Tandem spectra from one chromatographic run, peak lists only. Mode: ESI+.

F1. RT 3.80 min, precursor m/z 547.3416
very strong: 129.105 213.090 133.089 | strong: 244.134 136.078 304.101 238.123 177.115 175.100 282.138 427.732 240.139 456.213 243.140 214.091 110.072 230.152 120.081

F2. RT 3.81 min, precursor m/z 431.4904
very strong: 120.084 129.105 | strong: 213.089 216.099 197.132 110.075 231.103 136.079 245.139 169.138 209.093 256.132 281.166 102.056 169.099 258.164 215.142 251.159

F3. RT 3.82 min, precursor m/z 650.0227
very strong: 323.185 156.084 209.102 181.104 129.107 452.238 259.096 356.156 227.113 | strong: 110.076 456.743 199.118 557.311 226.129 355.176 565.333 282.153 359.211

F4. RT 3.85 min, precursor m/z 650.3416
very strong: 156.080 181.101 129.105 452.222 356.146 209.098 259.092 230.158 120.084 456.725 | strong: 467.183 175.122 323.181 355.171 226.123 557.309 565.307 306.150

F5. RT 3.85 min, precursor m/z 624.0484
very strong: 622.046 | medium: 540.019 478.001 558.030 | weak: 393.979 476.006 455.998 624.047

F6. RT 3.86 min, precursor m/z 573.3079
very strong: 129.105 | strong: 246.129 416.235 132.086 159.094 136.080 170.064 529.333 175.127 116.073 399.206 120.085 115.053 245.120 155.084 274.126 199.110 230.154

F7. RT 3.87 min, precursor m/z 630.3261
very strong: 159.096 148.064 | strong: 129.106 136.079 227.112 226.119 197.133 186.128 115.090 130.109 110.074 130.051 230.153 120.084 102.058 167.085 213.089 235.129

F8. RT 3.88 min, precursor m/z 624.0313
very strong: 622.029 | medium: 540.004 477.986 | weak: 558.014 475.991 393.970 455.986 624.032

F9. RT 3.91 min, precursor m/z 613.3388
very strong: 613.337 | medium: 129.103 120.081 169.133 130.084 227.099 147.112 199.104 397.683 523.769 209.088 256.165 157.134 173.126 242.112 155.082 411.222 257.151

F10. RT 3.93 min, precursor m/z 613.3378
very strong: 613.338 | medium: 129.102 136.077 227.102 226.117 199.108 197.127 | weak: 397.247 294.194 229.114 171.113 229.160 570.798 130.048 185.094 566.280 297.124 120.078

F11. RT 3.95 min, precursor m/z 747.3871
very strong: 129.101 740.389 | strong: 492.278 230.150 136.075 370.700 643.336 250.116 155.080 268.125 173.128 201.123 547.280 688.396 493.282 393.212 371.197 295.173

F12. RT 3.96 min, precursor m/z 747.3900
very strong: 129.101 740.391 | strong: 492.279 741.397 155.081 230.148 493.279 370.696 393.213 185.093 258.141 313.185 643.335 466.227 199.108 226.115 265.118 339.199

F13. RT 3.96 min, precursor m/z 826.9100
very strong: 129.102 | strong: 740.394 227.101 230.149 492.280 226.117 199.106 244.126 | medium: 240.130 421.224 327.201 188.104 475.275 169.134 265.120 406.203 592.318 187.146

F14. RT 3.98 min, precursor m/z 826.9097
very strong: 129.101 | strong: 740.387 136.074 492.280 226.117 227.102 393.209 197.127 230.147 741.388 493.285 169.133 199.107 130.105 318.141 295.168 155.081 244.126

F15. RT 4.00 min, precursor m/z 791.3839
very strong: 129.101 227.104 130.049 | strong: 230.149 323.170 147.074 197.127 272.124 295.176 547.283 729.935 199.108 265.121 155.080 226.117 237.121 393.213 324.170

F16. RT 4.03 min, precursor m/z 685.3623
very strong: 245.127 217.133 227.101 199.104 120.081 430.192 | strong: 685.360 187.070 129.102 374.171 469.308 155.083 498.775 622.023 498.277 136.075 467.294 468.298

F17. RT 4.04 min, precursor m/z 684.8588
very strong: 129.102 227.102 245.128 374.169 199.106 226.118 | strong: 217.132 120.079 430.192 622.028 136.077 186.086 566.365 311.207 155.083 548.351 467.297 204.095

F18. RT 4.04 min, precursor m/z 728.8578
very strong: 129.102 197.127 547.282 | strong: 169.132 199.106 227.101 370.701 136.074 258.147 195.110 155.081 324.161 286.135 127.084 228.165 116.069 120.081 230.153

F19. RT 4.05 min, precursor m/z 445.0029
very strong: 143.081 191.083 129.103 147.112 223.153 110.071 427.182 | strong: 130.086 201.121 366.174 251.147 213.087 173.127 155.082 156.077 330.126 104.052 226.153

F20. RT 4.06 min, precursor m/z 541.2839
very strong: 255.145 258.107 187.072 141.065 159.075 287.132 110.071 326.178 | strong: 129.100 256.144 425.252 285.154 156.075 185.090 325.185 209.102 269.125 336.169

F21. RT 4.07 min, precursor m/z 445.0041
very strong: 110.072 143.080 129.101 427.184 178.131 | strong: 173.128 226.153 104.052 155.082 187.108 185.091 411.268 382.240 181.131 223.159 201.124 215.136 147.112

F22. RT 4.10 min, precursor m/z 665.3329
very strong: 622.029 | strong: 129.104 136.075 171.113 110.070 460.221 623.031 | medium: 658.331 284.170 155.080 187.108 233.127 199.107 492.281 185.088 265.115 202.116 258.145

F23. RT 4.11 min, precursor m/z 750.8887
very strong: 129.102 740.393 492.279 199.105 370.698 | strong: 339.206 230.148 226.116 393.215 493.277 466.226 375.202 323.174 438.227 594.280 547.290 129.053 155.081

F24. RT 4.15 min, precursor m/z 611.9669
very strong: 237.122 | strong: 110.071 235.118 265.117 120.080 136.075 238.125 166.060 211.142 183.148 192.101 310.209 | medium: 207.124 129.102 285.133 282.117 589.329 246.179

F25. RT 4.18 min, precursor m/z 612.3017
very strong: 211.144 237.123 | strong: 265.118 129.103 136.075 110.072 183.151 235.119 310.210 215.139 159.112 173.128 382.188 120.080 187.108 | medium: 130.085 238.124 207.121

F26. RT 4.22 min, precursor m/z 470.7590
very strong: 120.080 | strong: 181.095 446.258 | medium: 248.161 129.102 199.107 121.084 230.150 233.163 130.088 171.111 110.072 116.073 155.079 201.120 187.104 217.128 261.157

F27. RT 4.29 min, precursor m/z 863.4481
very strong: 173.127 201.122 272.161 | strong: 183.149 173.090 129.102 373.209 453.242 243.108 325.186 199.105 | medium: 226.084 174.133 259.095 212.103 155.082 211.143 342.210

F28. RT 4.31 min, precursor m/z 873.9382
very strong: 207.112 235.105 405.180 | strong: 120.080 304.128 458.200 322.138 545.228 616.266 873.940 476.210 634.280 617.281 208.113 129.101 546.243 765.375 236.110

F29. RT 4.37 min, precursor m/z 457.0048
very strong: 143.082 129.102 | strong: 235.109 283.173 120.081 226.156 110.071 173.129 185.091 191.084 155.080 175.081 378.127 127.084 201.128 147.141 190.094 243.134

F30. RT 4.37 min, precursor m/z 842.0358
very strong: 136.076 | strong: 159.089 227.102 120.080 640.371 287.171 129.100 189.122 223.112 226.079 454.221 814.444 291.146 202.080 197.127 640.826 103.062 451.217

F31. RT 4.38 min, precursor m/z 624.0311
very strong: 622.029 | medium: 540.005 477.988 558.015 | weak: 393.969 475.991 455.986 413.974 624.031

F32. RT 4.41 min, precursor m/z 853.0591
very strong: 465.128 305.096 292.079 104.053 408.105 431.137 185.091 256.128 | strong: 374.199 357.175 169.098 768.889 120.080 588.308 175.117 157.096 402.245 467.117

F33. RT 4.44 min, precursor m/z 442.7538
very strong: 201.121 213.086 129.101 | strong: 143.081 229.115 283.173 441.196 183.112 226.154 191.083 155.115 185.092 127.086 314.150 | medium: 147.114 104.052 411.270 227.158

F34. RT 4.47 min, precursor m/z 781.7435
very strong: 136.074 226.118 129.102 227.102 199.109 | strong: 427.234 283.128 155.083 244.128 318.143 437.197 399.233 201.122 339.208 583.282 276.163 169.100 130.048

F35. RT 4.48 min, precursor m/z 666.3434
very strong: 622.026 | strong: 188.069 623.029 205.094 129.100 | medium: 155.080 240.137 540.009 159.090 136.075 157.133 171.115 185.165 435.231 227.106 415.964 187.143 201.079

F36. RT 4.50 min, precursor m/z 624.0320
very strong: 622.029 | medium: 540.004 477.988 | weak: 558.015 455.985 475.992 393.970 624.031

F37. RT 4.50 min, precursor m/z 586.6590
very strong: 129.101 120.080 | strong: 227.101 155.079 226.117 242.189 566.361 233.163 226.155 187.072 413.165 558.013 467.287 187.109 536.324 121.082 199.105 417.245

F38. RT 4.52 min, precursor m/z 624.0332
very strong: 622.029 | medium: 540.005 477.988 558.015 | weak: 393.970 475.992 455.986 413.975

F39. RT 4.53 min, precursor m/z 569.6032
very strong: 237.124 110.071 | strong: 136.075 235.117 238.126 188.066 192.101 207.123 129.101 159.076 166.060 120.078 174.089 265.118 118.085 283.132 201.123 | medium: 245.125

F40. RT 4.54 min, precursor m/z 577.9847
very strong: 129.102 219.076 | strong: 201.121 120.081 115.091 269.128 470.328 213.083 173.128 287.131 246.125 381.171 347.142 432.233 153.065 199.101 411.259 466.203

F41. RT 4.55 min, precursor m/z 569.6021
very strong: 237.122 136.075 235.119 | strong: 129.102 120.080 238.128 110.071 463.221 226.157 199.180 208.125 213.081 127.084 137.077 192.102 247.115 265.115 282.120

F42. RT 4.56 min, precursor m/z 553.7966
very strong: 244.164 | strong: 217.132 120.080 104.053 201.107 331.197 130.084 129.101 110.071 201.126 229.117 245.129 427.234 261.156 233.161 226.152 330.175 488.282

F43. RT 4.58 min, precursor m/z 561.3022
very strong: 188.070 | strong: 237.133 205.096 146.059 166.061 350.217 159.090 110.072 | medium: 189.073 209.137 220.107 356.145 238.136 129.102 451.264 380.191 251.150 352.196

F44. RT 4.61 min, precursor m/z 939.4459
very strong: 129.102 199.106 226.115 227.101 230.144 186.084 | strong: 355.197 736.888 136.072 201.119 231.120 315.199 395.154 333.157 110.069 467.297 209.095 116.070

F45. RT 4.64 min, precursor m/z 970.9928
very strong: 199.108 129.103 227.102 | strong: 566.364 186.086 499.277 183.149 204.097 130.099 460.762 685.389 498.277 187.075 172.103 132.080 382.249 185.088 212.101

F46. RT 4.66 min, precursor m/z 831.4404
very strong: 731.389 199.107 129.101 173.128 227.101 731.890 169.095 120.080 244.166 | strong: 201.121 230.113 226.116 329.178 147.113 200.115 227.151 197.131 216.092

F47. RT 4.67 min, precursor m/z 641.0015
very strong: 129.101 602.023 | strong: 120.082 173.126 127.084 200.174 182.078 239.097 110.069 603.026 185.127 275.130 198.121 199.109 316.153 213.086 242.117 468.220

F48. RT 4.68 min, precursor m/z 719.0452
very strong: 129.102 227.102 213.086 | strong: 185.091 120.081 226.118 517.244 155.081 498.276 199.110 311.206 186.087 430.190 183.146 341.143 187.072 469.307 566.362

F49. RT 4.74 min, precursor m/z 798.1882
very strong: 129.102 | strong: 227.101 199.108 430.191 187.070 566.356 339.197 228.104 | medium: 242.114 355.190 413.161 120.079 597.250 226.121 204.095 155.082 210.159 369.167

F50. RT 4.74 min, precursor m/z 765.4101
very strong: 237.134 129.102 | strong: 166.059 110.071 451.267 199.107 350.214 186.123 240.133 227.104 622.028 220.109 251.146 214.116 120.080 238.139 347.150 159.090

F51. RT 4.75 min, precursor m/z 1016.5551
very strong: 129.102 199.108 | strong: 204.092 430.189 227.102 183.151 228.172 954.497 198.126 401.177 256.167 169.132 136.074 187.067 172.108 872.448 216.131 742.395

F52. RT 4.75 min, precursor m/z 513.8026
very strong: 133.087 110.071 | strong: 166.084 144.072 129.101 177.113 134.096 240.140 120.078 178.121 142.034 227.113 277.092 283.145 136.080 226.124 322.169 122.070

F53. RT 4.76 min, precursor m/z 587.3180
very strong: 129.101 327.201 199.107 227.101 | strong: 155.080 120.080 224.101 558.016 341.143 337.182 284.082 242.114 294.183 213.086 564.346 110.070 309.192 212.101

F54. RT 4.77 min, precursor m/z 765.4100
very strong: 129.102 237.134 186.123 199.105 | strong: 166.056 227.105 136.076 318.146 155.080 213.085 220.110 201.121 355.164 226.113 159.118 547.295 130.104 339.202

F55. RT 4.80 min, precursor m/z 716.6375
very strong: 129.102 136.075 | strong: 120.079 119.048 536.324 155.083 233.161 437.203 226.153 130.050 226.116 242.182 311.206 213.084 173.131 452.212 201.126 516.234

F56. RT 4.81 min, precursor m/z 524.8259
very strong: 133.085 177.113 | strong: 129.102 102.069 215.138 124.083 181.102 136.074 144.076 325.180 178.118 213.080 283.174 479.244 463.251 272.994 184.126 282.178

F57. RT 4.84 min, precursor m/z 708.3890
very strong: 120.080 233.163 261.157 129.102 | strong: 110.071 270.146 310.181 237.131 227.100 216.133 410.197 136.074 199.105 528.286 | medium: 317.179 498.254 399.195 402.220

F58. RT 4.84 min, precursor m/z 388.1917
very strong: 120.081 235.118 110.071 | strong: 103.053 166.060 207.122 91.054 285.131 121.084 162.103 319.129 364.183 382.184 313.135 131.977 | medium: 209.115 212.119 138.067

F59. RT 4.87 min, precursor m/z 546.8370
very strong: 133.086 177.112 144.076 | strong: 221.139 129.102 166.090 124.079 120.078 110.069 159.090 190.114 117.090 251.145 102.068 227.100 155.077 223.154 237.131

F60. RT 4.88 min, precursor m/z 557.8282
very strong: 133.085 177.110 144.076 | strong: 166.087 129.102 237.134 155.083 221.133 213.084 146.092 262.124 209.090 188.101 226.151 | medium: 101.074 129.066 391.198 479.249

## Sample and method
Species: Homo sapiens
MS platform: maXis
Preparation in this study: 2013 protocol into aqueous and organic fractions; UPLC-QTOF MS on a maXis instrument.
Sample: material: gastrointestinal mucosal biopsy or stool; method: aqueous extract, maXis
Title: Human dataset
